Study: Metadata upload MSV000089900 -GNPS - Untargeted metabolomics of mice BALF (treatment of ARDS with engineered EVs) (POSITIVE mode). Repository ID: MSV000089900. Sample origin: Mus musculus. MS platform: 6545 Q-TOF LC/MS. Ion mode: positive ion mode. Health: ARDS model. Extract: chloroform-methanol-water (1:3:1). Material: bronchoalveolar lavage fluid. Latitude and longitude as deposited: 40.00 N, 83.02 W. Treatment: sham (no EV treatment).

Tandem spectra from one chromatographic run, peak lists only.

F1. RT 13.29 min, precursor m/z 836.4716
mz	254.1372	490.2846	732.7645	746.4101	780.3174	787.6346	806.3905	806.5234	821.7915	823.9363	826.1593	826.4564	827.6150	827.9407	828.5527	833.4512	834.0999	834.2137	834.2634	834.3348	834.8337	834.9350	836.4733
RelativeIntensity	12	15	17	23	11	32	32	19	18	22	13	15	17	26	32	32	33	38	47	56	52	10	1000

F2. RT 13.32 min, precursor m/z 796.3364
mz	131.0822	359.7089	409.1617	410.1655	410.2381	410.8719	727.2871	737.1060	745.3367	786.6395	792.4756	792.9711	793.0585	793.3788	793.5194	793.6097	794.0183	796.3356
RelativeIntensity	11	18	193	195	6	5	20	21	21	21	12	21	25	20	24	6	21	1000

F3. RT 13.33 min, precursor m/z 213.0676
mz	67.9857	107.0745	121.0630	131.0252	135.1343	140.9897	152.8958	153.0390	153.0656	185.0138	191.0567	213.0673
RelativeIntensity	12	6	135	94	6	10	6	169	12	51	34	1000

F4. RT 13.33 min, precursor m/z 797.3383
mz	329.8569	409.1627	410.1634	411.1698	411.8815	478.5538	485.8093	605.1367	733.8773	758.0775	758.2034	765.2162	770.6654	778.0057	789.9663	791.0649	791.1481	791.5695	792.0122	792.1259	793.2854	793.4161	795.5319	795.5953	795.6528	795.7195	797.3381
RelativeIntensity	6	141	289	165	9	11	8	6	16	43	6	20	27	45	44	44	49	44	88	12	43	9	43	19	8	11	1000

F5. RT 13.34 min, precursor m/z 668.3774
mz	282.2023	409.1607	621.6185	652.3679	658.9856	664.3134	665.2189	665.5488	665.5906	668.3778
RelativeIntensity	151	1000	43	37	61	60	61	59	86	995

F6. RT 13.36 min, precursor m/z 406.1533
mz	149.0689	269.1255	346.1239	388.1819	389.1859	406.1541
RelativeIntensity	6	20	9	31	92	1000

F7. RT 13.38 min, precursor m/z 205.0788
mz	100.9362	121.0628	145.0484	145.1067	145.1541	145.1686	161.0459	172.9855	186.9987	205.0803
RelativeIntensity	47	18	378	12	15	102	51	99	139	1000

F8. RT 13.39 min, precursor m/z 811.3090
mz	409.1592	425.1353	551.0500	706.0432	718.6214	734.8208	746.3345	747.0193	777.4095	793.6071	795.2371	795.3331	801.7164	802.7269	803.5840	804.1642	805.1085	806.0291	806.1469	806.2574	807.2542	808.1002	808.1416	808.2449	808.8613	809.2802	809.7830	811.3124
RelativeIntensity	139	439	59	70	98	100	100	96	64	96	96	115	97	97	97	98	101	97	105	119	102	104	130	112	98	82	112	1000

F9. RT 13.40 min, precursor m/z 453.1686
mz	205.1526	225.1912	287.1765	362.6525	407.2234	413.8428	421.1044	421.1947	439.2440	446.9180	447.2276	453.1690
RelativeIntensity	7	8	37	24	20	7	5	46	27	32	27	1000

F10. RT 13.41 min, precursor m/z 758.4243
mz	103.9295	370.2093	572.9454	586.8371	632.9402	690.3545	701.7607	728.4761	739.2286	741.2980	741.7424	745.9083	750.4663	750.5613	751.9694	753.7661	753.8605	754.0582	754.7065	755.1814	755.3116	755.5886	756.1507	756.3214	756.4939	756.8172	756.8630	758.4243
RelativeIntensity	28	27	33	42	19	21	42	41	42	22	43	41	44	44	97	29	42	47	23	42	47	41	82	49	48	42	19	1000

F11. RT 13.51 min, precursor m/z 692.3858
mz	57.0340	173.1010	336.8659	395.1413	403.2779	471.1461	662.0040	664.9749	667.6136	672.0307	672.7493	678.9219	681.3710	684.0122	684.9623	685.4443	686.9306	687.0245	689.1157	689.3143	689.3732	689.8317	690.2405	690.3008	690.6453	690.7326	690.8755	692.3870
RelativeIntensity	20	22	39	15	12	15	45	44	25	43	43	45	32	44	36	17	43	14	43	44	35	44	45	14	45	49	53	1000

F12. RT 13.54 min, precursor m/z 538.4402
mz	83.0195	235.7881	305.1103	337.8654	372.7406	457.7258	474.8644	482.2576	490.9355	493.9109	495.8123	502.8298	503.2893	506.6082	518.2033	520.9796	521.2625	524.2927	528.6039	529.7794	533.2712	533.7008	538.4396
RelativeIntensity	13	20	31	37	14	8	11	10	18	38	41	12	8	8	25	10	25	72	17	39	28	20	1000

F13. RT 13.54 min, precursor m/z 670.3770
mz	89.0580	175.0966	177.1109	487.7344	556.8165	584.8998	593.7000	601.8307	616.6810	616.7721	616.8240	625.7476	630.9722	636.9470	640.3196	658.8737	658.9750	661.1487	663.3213	666.0863	667.7870	668.1100	668.1950	670.3757
RelativeIntensity	13	18	13	14	37	6	20	38	38	10	6	9	6	31	38	37	10	9	39	18	40	37	8	1000

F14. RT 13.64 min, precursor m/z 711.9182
mz	366.2008	453.2621	520.1005	603.1430	621.5672	625.6921	634.4336	672.3960	674.3931	692.1277	693.1587	695.0464	695.1336	696.1685	699.2639	702.9935	703.5936	703.9160	704.1715	705.7505	707.1281	708.3411	708.8046	709.1147	709.1829	709.2943	709.4316	711.9205
RelativeIntensity	28	52	31	53	53	54	23	44	54	53	55	53	62	56	54	54	30	23	54	57	53	53	53	53	32	61	104	1000

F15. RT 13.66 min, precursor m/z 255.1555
mz	61.0568	180.1770	219.2083	222.8507	222.9395	222.9923	223.0287	233.0783	236.9230	237.1801
RelativeIntensity	144	93	155	187	673	1000	349	688	464	272

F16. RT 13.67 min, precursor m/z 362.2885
mz	88.0765	102.0913	114.0705	130.0172	164.1535	176.0843	197.1316	232.2341	256.2664	274.2720	279.9702	282.2606	282.3159	285.1206	298.8809	300.2678	300.2829	314.1900	316.2112	326.2571	344.2760	362.2867
RelativeIntensity	16	34	36	40	42	24	36	30	90	75	34	684	15	16	32	112	85	17	47	33	215	1000

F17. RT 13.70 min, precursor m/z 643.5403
mz	73.0259	80.0522	81.0359	81.0685	83.0457	121.1019	146.0864	177.1111	274.2713	281.2623	282.2601	283.2636	300.2713	325.2842	326.2683	332.1838	343.2859	344.2771	369.2725	370.2751	371.1313	371.2734	391.9686	607.5193	608.4468	608.5189	626.3704
RelativeIntensity	28	87	21	32	40	50	42	49	126	32	1000	110	70	23	183	25	39	38	80	612	24	22	21	701	27	21	23

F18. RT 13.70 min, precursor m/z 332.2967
mz	56.9630	57.0667	88.0764	89.0790	114.0705	256.2622	269.0995	274.2717	282.2592	296.2364	300.2742	314.2830	323.1550	332.2950
RelativeIntensity	75	58	117	24	38	91	26	59	891	23	72	39	20	1000

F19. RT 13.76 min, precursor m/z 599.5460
mz	281.2611	282.2596	283.2601	300.2802	326.2845	581.5237	599.5505
RelativeIntensity	20	1000	41	104	285	36	512

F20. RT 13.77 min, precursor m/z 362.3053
mz	88.0742	116.0617	132.0850	158.0790	256.2621	257.2664	282.2591	300.2829	301.2693	316.2133	318.2991	326.2888	328.2029	344.2966	345.3003	362.3105
RelativeIntensity	23	14	15	12	492	35	58	177	12	10	53	44	22	232	16	1000

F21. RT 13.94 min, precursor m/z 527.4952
mz	72.0793	88.0766	89.0601	102.0685	131.0558	131.0723	133.0850	144.0742	166.0860	190.8152	196.0241	230.2479	232.1288	242.2448	243.2431	250.3135	250.9571	256.2490	272.2528	282.2577	298.2534	316.2623	441.1152	463.1364	477.2608	480.0605	481.2889	527.4961
RelativeIntensity	73	157	495	134	130	134	157	75	94	105	67	368	144	257	92	128	76	92	189	379	361	346	66	63	96	89	61	1000

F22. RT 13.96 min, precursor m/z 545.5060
mz	58.9552	87.0419	89.0593	100.0559	111.0741	131.0689	133.0874	159.1162	177.1107	180.0606	200.8718	230.2477	231.2459	285.7936	298.2552	303.0891	315.2682	316.2641	317.2654	324.1575	391.1996	404.2817	422.6981	447.2054	454.0851	512.9416	527.4973	536.8882
RelativeIntensity	22	38	92	37	66	28	35	26	40	26	31	87	54	58	403	29	95	1000	35	24	28	38	34	47	37	27	118	58

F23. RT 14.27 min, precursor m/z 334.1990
mz	121.0031	137.0925	140.0131	274.1107	285.2035	287.0069	288.8664	299.0547	299.2168	299.2692	301.8679	302.1294	302.1964	302.8922	302.9247	303.1017	315.2165	316.0936	316.1909	318.0918	334.2002
RelativeIntensity	74	12	43	65	81	9	42	54	124	7	14	150	5	19	8	40	45	63	48	32	1000

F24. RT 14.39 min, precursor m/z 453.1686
mz	71.0835	73.0258	73.0420	89.0582	111.1168	138.0920	151.0509	184.1082	233.0455	248.9790	254.7699	295.0974	317.1212	319.0799	351.1641	351.4110	352.1631	352.2192	360.1472	360.8715	393.2123	397.1672	401.2579	407.2239	421.1874	423.2282	453.1646
RelativeIntensity	72	84	13	73	35	41	17	38	47	16	17	50	32	52	146	9	106	7	43	15	33	66	26	227	17	26	1000

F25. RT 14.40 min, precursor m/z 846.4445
mz	69.0308	80.0492	83.0473	86.0940	89.0607	111.0440	117.0909	119.0850	120.0871	129.0527	131.0852	133.0823	135.0791	144.0788	147.0635	212.1342	281.1367	295.1494	307.8512	397.1989	415.2098	541.6810	759.3419	788.4421	829.1166	831.4526	837.2582	839.1299
RelativeIntensity	32	21	37	22	93	25	34	1000	35	23	20	24	267	36	28	36	229	29	30	22	678	29	21	28	32	35	23	24

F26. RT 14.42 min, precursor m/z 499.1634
mz	135.0800	188.1081	303.3677	353.2188	358.8899	392.0944	410.6938	415.2151	421.1701	429.0098	441.2632	448.1259	455.9414	467.2511	472.0694	474.2764	477.5104	481.1437	486.2146	497.2280	497.3831	497.4678	499.1617
RelativeIntensity	26	43	19	32	26	43	48	16	10	23	39	43	27	32	31	43	12	13	18	16	10	23	1000

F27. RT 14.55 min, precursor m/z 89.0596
mz	56.9422	58.9676	58.9895	60.9865	71.9298	71.9531	89.0559
RelativeIntensity	70	401	41	161	584	28	1000

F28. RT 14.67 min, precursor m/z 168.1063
mz	73.0278	80.0557	102.0677	102.1020	102.9143	105.0335	124.0787	136.9298	136.9543	146.0938	150.0266	159.0968	168.1063
RelativeIntensity	805	279	1000	29	24	47	182	21	65	358	71	30	169

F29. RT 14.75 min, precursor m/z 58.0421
mz	58.0414	58.0744	58.2475	58.3216
RelativeIntensity	1000	145	16	17

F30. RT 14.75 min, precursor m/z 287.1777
mz	89.0583	102.0677	117.0889	133.0844	154.9170	155.1002	167.9141	168.0966	177.1146	197.1550	199.1262	221.1400	234.1460	243.1498	258.1430	265.1589	272.8197	287.1745
RelativeIntensity	65	96	39	124	22	253	65	50	289	43	780	443	51	1000	30	88	33	295

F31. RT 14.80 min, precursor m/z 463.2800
mz	102.0647	124.0807	133.0842	146.0914	175.0959	199.1236	221.1373	243.1529	265.1644	279.8441	316.8709	353.2124	366.2209	375.2269	397.7436	403.2691	412.2459	429.1488	431.8329	435.4559	437.6811	441.2623	441.5160	442.1356	453.8259	460.0559	461.5016	463.2823
RelativeIntensity	108	123	230	111	107	242	200	339	188	126	107	141	106	169	179	109	107	103	110	104	107	185	293	106	179	105	105	1000

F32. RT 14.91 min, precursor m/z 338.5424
mz	73.0274	124.0815	146.0876	168.1054	177.1104	199.0868	199.1219	221.1302	243.1464	262.8094	265.0951	265.1600	265.8320	266.1663	279.8417	279.8726	280.1700	281.2101	293.1800	306.9057	309.1862	309.2905	309.8289	309.8530	316.1972	324.2038
RelativeIntensity	178	280	283	123	779	275	806	708	269	98	194	1000	404	318	927	275	467	155	409	83	787	108	264	90	607	122

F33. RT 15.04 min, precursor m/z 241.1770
mz	81.0306	110.0720	139.0718	153.0850	153.0982	168.1127	183.1338	190.9023	208.9754	241.1774
RelativeIntensity	205	23	44	37	15	19	115	9	20	1000

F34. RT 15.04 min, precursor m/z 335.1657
mz	303.1130	303.8937	304.0388	309.3089	310.0059	317.1194	335.1629
RelativeIntensity	21	16	17	7	8	7	1000

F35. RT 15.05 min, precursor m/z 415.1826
mz	119.0862	282.1571	337.8764	337.9159	339.3429	351.1279	352.1247	358.1989	369.2196	369.3817	370.3755	383.1215	383.1568	384.1315	384.6972	391.0321	391.0712	397.1957	397.3466	398.1871	399.1571	406.1683	406.3577	407.3440	415.1791
RelativeIntensity	114	151	197	23	198	119	28	31	135	402	56	179	1000	94	51	358	41	107	40	83	26	155	326	46	912

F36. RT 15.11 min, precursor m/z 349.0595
mz	192.1795	317.0820	317.1446	317.2195	326.1122	331.2216	331.2847	332.2876	332.3118	332.3676	333.2746	333.3437	349.0590
RelativeIntensity	7	25	45	10	9	31	28	48	34	8	81	5	1000

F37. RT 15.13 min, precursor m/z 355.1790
mz	56.9653	57.0684	73.0457	84.9567	88.0593	88.9782	95.0815	100.9894	102.9715	119.0871	125.0939	144.9821	146.9968	147.1124	201.0784	209.0840	235.1294	237.0750	255.0878	263.2010	266.9972	275.1283	293.1363	309.2090	311.2048	325.0304	337.2194	355.1816
RelativeIntensity	39	110	66	82	39	45	51	699	51	39	54	46	605	42	1000	121	37	94	137	50	52	214	118	39	60	41	60	379

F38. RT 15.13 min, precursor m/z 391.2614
mz	71.0842	89.0606	97.0241	111.0614	113.0935	123.0378	149.0208	167.0323	182.9894	217.0820	250.9846	253.1058	253.1927	277.1474	279.1562	309.1072	323.2509	323.9531	324.1262	331.0951	345.1277	345.1894	355.1865	360.1936	373.1034	374.1826	381.2426	391.2607
RelativeIntensity	456	338	133	118	232	86	814	250	89	67	251	141	225	155	66	121	153	113	194	78	141	160	126	200	94	62	62	1000

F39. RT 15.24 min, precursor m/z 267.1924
mz	98.9796	121.0996	146.9433	151.0711	151.0963	170.0553	181.0806	207.0738	242.0745	249.1764	250.9074	267.1948
RelativeIntensity	210	383	115	405	69	668	370	109	61	277	130	1000

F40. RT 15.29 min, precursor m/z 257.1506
mz	57.0681	70.0645	83.0868	84.9604	93.0667	93.1088	112.9889	123.1176	135.8675	166.9386	175.1480	195.9008	196.9740	207.9517	222.9751	257.1486
RelativeIntensity	664	270	564	398	1000	58	327	247	498	504	326	408	488	471	176	178

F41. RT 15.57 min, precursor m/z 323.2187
mz	55.0532	80.9483	135.1166	145.0165	147.0402	150.1024	151.1326	153.0742	169.1127	193.0235	193.1171	195.0473	204.0247	211.0403	211.0735	212.9146	243.1302	244.2145	260.9411	261.7115	267.1839	277.1636	277.1958	291.1423	291.1938	291.6794	304.9301	306.2031
RelativeIntensity	40	169	60	45	103	195	78	72	139	48	123	66	55	70	46	58	40	124	50	50	105	68	53	95	1000	52	46	63

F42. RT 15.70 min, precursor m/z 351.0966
mz	58.0657	69.0328	90.9738	91.0348	139.1079	179.1410	207.9849	219.1826	254.8621	254.9640	255.1527	275.0583	278.8708	283.1666	287.0065	304.0992	315.1916	318.9425	319.1170	319.2263	333.2053
RelativeIntensity	1000	344	228	198	587	110	86	85	448	75	191	586	90	291	356	146	188	337	286	282	300

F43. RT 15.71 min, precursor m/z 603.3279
mz	82.9496	239.0887	291.1940	291.2281	292.2326	292.3256	294.8026	325.2646	329.1678	335.1236	335.3714	336.1222	337.1304	414.2388	452.9011	558.0766	571.1801	581.3059	586.0290	590.0378	594.0627	601.1882	601.2565	601.3059	601.5798	601.6482	603.3270
RelativeIntensity	13	31	310	538	31	19	14	28	13	422	14	15	20	14	40	17	18	21	17	11	11	98	24	11	97	12	1000

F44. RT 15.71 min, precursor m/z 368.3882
mz	200.2011	287.0026	319.0310	350.9492	351.2565	353.1675	366.1422	368.3885
RelativeIntensity	16	10	42	18	7	14	6	1000

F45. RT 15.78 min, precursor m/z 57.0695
mz	56.9650	56.9850	57.0695
RelativeIntensity	1000	27	715

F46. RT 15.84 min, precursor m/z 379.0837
mz	57.0319	58.0627	71.0867	100.1118	121.0600	123.0790	123.1113	143.0540	149.0217	156.9914	173.0044	175.0034	176.9633	204.9547	205.0884	216.9968	222.9654	235.0095	248.9476	269.1172	291.0692	291.2285	308.1670	316.9599	347.1307	347.2555	348.1499	355.6972
RelativeIntensity	29	47	72	42	25	20	21	27	125	34	23	25	34	103	27	1000	38	347	366	38	311	21	26	20	303	31	35	30

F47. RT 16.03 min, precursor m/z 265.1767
mz	67.0604	69.0693	69.0907	93.8784	98.9761	125.1293	134.9378	153.0014	162.9234	183.9167	200.9684	201.0425	214.9886	221.1708	257.0271	263.1845
RelativeIntensity	71	908	76	122	101	814	383	608	524	109	1000	63	231	454	281	351

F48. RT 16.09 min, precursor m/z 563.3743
mz	169.0235	177.1053	282.2757	293.2087	296.1824	309.1750	364.2588	384.2521	493.4865	499.1283	517.0961	527.1429	540.5894	547.8361	549.3179	563.3740
RelativeIntensity	9	11	12	126	8	25	24	22	36	10	5	7	44	13	32	1000

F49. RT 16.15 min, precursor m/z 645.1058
mz	81.0356	89.0591	90.0633	121.0287	122.0643	124.0790	133.0916	161.1118	177.1054	186.1283	193.0484	193.2370	211.7623	237.0468	318.2348	319.1853	354.1432	357.2019	439.1407	442.4446	454.1597	573.0865	577.1173	596.0889	599.1065	607.3450	617.1140	645.1071
RelativeIntensity	30	165	79	36	55	64	55	29	42	50	512	37	59	36	39	47	44	40	60	31	44	289	39	37	30	87	364	1000

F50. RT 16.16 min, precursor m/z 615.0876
mz	60.0776	67.0125	81.0709	89.0587	104.1038	133.0822	134.0895	144.0766	156.0905	177.1109	205.0859	207.0594	239.0524	287.1384	295.1977	304.2641	318.2436	407.2563	450.2339	488.2286	514.8057	533.1357	550.9906	553.2360	567.3671	586.6577	593.1000	597.4457
RelativeIntensity	286	131	179	703	265	250	160	503	617	301	236	369	281	116	188	1000	156	516	605	128	270	150	361	123	123	119	152	141

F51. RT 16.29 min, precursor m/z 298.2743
mz	57.0314	69.0666	83.0870	97.0644	111.1144	112.0740	123.1138	131.0870	133.0981	141.0867	147.0783	149.0738	149.1333	153.1241	161.1316	178.0497	192.9594	195.0679	211.0945	211.9175	221.2018	228.9787	233.9807	234.2207	244.0689	245.2280	270.1035	280.2608
RelativeIntensity	593	562	149	476	268	466	307	1000	383	335	303	365	537	328	145	446	399	346	575	173	167	613	470	227	712	140	147	156
